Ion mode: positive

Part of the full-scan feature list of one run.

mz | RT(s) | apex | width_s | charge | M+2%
305.663 | 392 | 4.5e3 | 3 | - | -
525.300 | 392 | 8.9e3 | 7 | - | -
300.991 | 392 | 8.3e3 | 5 | 1 | -
363.319 | 392 | 5.8e3 | 4 | - | -
400.303 | 392 | 4.5e3 | 3 | - | -
709.493 | 392 | 4.0e3 | 15 | - | -
469.311 | 392 | 6.9e3 | 4 | - | -
177.955 | 392 | 6.5e3 | 8 | - | -
274.656 | 393 | 2.1e4 | 5 | 2 | -
398.361 | 393 | 1.4e4 | 3 | - | -
472.359 | 393 | 4.7e3 | 12 | - | -
489.283 | 393 | 3.6e4 | 3 | 1 | -
406.276 | 393 | 1.9e4 | 3 | 1 | -
533.387 | 393 | 9.6e3 | 6 | - | -
465.282 | 393 | 2.3e4 | 2 | - | -
361.234 | 393 | 1.9e4 | 30 | - | -
399.176 | 393 | 8.4e3 | 3 | 1 | -
621.297 | 393 | 8.3e3 | 7 | 1 | -
322.631 | 393 | 7.6e3 | 11 | 1 | -
301.140 | 393 | 6.3e3 | 5 | - | -
253.629 | 393 | 5.7e3 | 4 | - | -
563.297 | 393 | 4.6e3 | 7 | - | -
355.068 | 393 | 4.1e3 | 3 | 1 | -
342.336 | 394 | 3.5e4 | 3 | 1 | -
411.092 | 394 | 1.3e4 | 3 | 1 | 22
637.264 | 394 | 8.6e3 | 6 | 1 | -
283.261 | 394 | 5.5e3 | 3 | - | -
229.139 | 394 | 3.9e3 | 3 | - | -
81.520 | 394 | 2.0e4 | 31 | - | -
319.135 | 394 | 7.3e3 | 8 | 2 | -
61.008 | 394 | 7.2e3 | 31 | - | -
156.040 | 394 | 5.9e3 | 31 | - | -
283.265 | 394 | 5.3e3 | 3 | - | -
97.990 | 394 | 2.3e4 | 30 | - | -
581.306 | 394 | 1.3e4 | 4 | 1 | -
125.085 | 394 | 5.1e3 | 5 | - | -
790.551 | 394 | 3.8e3 | 11 | 1 | -
199.189 | 395 | 6.2e3 | 8 | - | -
239.966 | 395 | 5.2e3 | 3 | - | -
326.377 | 395 | 8.2e3 | 3 | 1 | -
428.336 | 395 | 4.9e3 | 15 | - | -
143.995 | 395 | 1.1e4 | 30 | - | -
184.002 | 395 | 7.3e3 | 20 | - | -
255.945 | 396 | 5.9e3 | 7 | - | -
272.936 | 396 | 3.8e3 | 4 | - | -
504.278 | 396 | 8.5e3 | 3 | - | -
253.147 | 396 | 4.0e3 | 4 | - | -
252.640 | 396 | 1.7e4 | 1 | - | -
461.233 | 396 | 1.3e4 | 4 | - | -
448.317 | 396 | 6.7e3 | 4 | - | -
360.363 | 396 | 5.6e3 | 3 | - | -
123.040 | 397 | 8.6e3 | 30 | - | -
502.262 | 397 | 2.6e4 | 3 | 1 | -
501.229 | 397 | 9.2e3 | 3 | - | -
365.304 | 397 | 6.4e3 | 3 | 1 | -
601.201 | 397 | 6.3e3 | 6 | 1 | 14
658.473 | 397 | 4.5e3 | 4 | 1 | -
565.251 | 397 | 4.2e3 | 4 | - | -
528.303 | 397 | 1.1e4 | 3 | 1 | -
272.639 | 397 | 1.0e4 | 4 | - | -
292.300 | 397 | 8.0e3 | 4 | 1 | -
482.234 | 397 | 6.8e3 | 4 | - | -
464.703 | 397 | 5.6e3 | 3 | - | -
270.605 | 397 | 4.6e3 | 3 | - | -
546.336 | 397 | 4.2e3 | 2 | 1 | -
441.204 | 397 | 4.2e3 | 3 | - | -
483.224 | 397 | 4.0e3 | 4 | - | -
528.423 | 398 | 7.0e3 | 3 | 1 | -
443.244 | 398 | 5.4e3 | 5 | - | -
270.609 | 398 | 4.9e3 | 5 | - | -
592.329 | 398 | 4.8e3 | 3 | - | -
441.212 | 398 | 4.2e3 | 3 | - | -
265.676 | 398 | 3.9e3 | 4 | - | -
273.667 | 398 | 3.2e4 | 4 | - | -
243.644 | 398 | 6.6e3 | 3 | - | -
614.447 | 398 | 5.4e3 | 3 | 1 | -
294.672 | 398 | 4.4e3 | 4 | - | -
586.325 | 398 | 7.8e3 | 3 | 1 | -
780.510 | 398 | 6.1e3 | 4 | 1 | -
655.331 | 398 | 5.0e3 | 3 | 1 | -
485.278 | 398 | 4.2e3 | 3 | - | -
234.040 | 398 | 4.0e3 | 34 | - | -
649.312 | 398 | 3.8e3 | 4 | 1 | -
548.608 | 399 | 2.2e4 | 3 | - | -
632.322 | 399 | 1.3e4 | 4 | 1 | -
663.392 | 399 | 9.6e3 | 3 | - | -
368.352 | 399 | 2.1e4 | 3 | - | -
285.674 | 399 | 8.2e3 | 4 | 2 | -
489.359 | 399 | 6.0e3 | 31 | - | -
335.639 | 399 | 5.4e3 | 4 | 2 | -
490.290 | 399 | 3.4e4 | 3 | 1 | -
450.296 | 399 | 3.1e4 | 4 | 1 | -
468.531 | 399 | 1.4e4 | 3 | - | -
463.213 | 399 | 1.2e4 | 4 | - | -
369.352 | 399 | 1.1e4 | 8 | 1 | -
262.637 | 399 | 6.7e3 | 3 | - | -
262.633 | 399 | 5.4e3 | 3 | - | -
375.253 | 400 | 4.6e3 | 3 | - | -
533.338 | 400 | 1.5e4 | 1 | 1 | -
375.249 | 400 | 5.0e3 | 3 | - | -
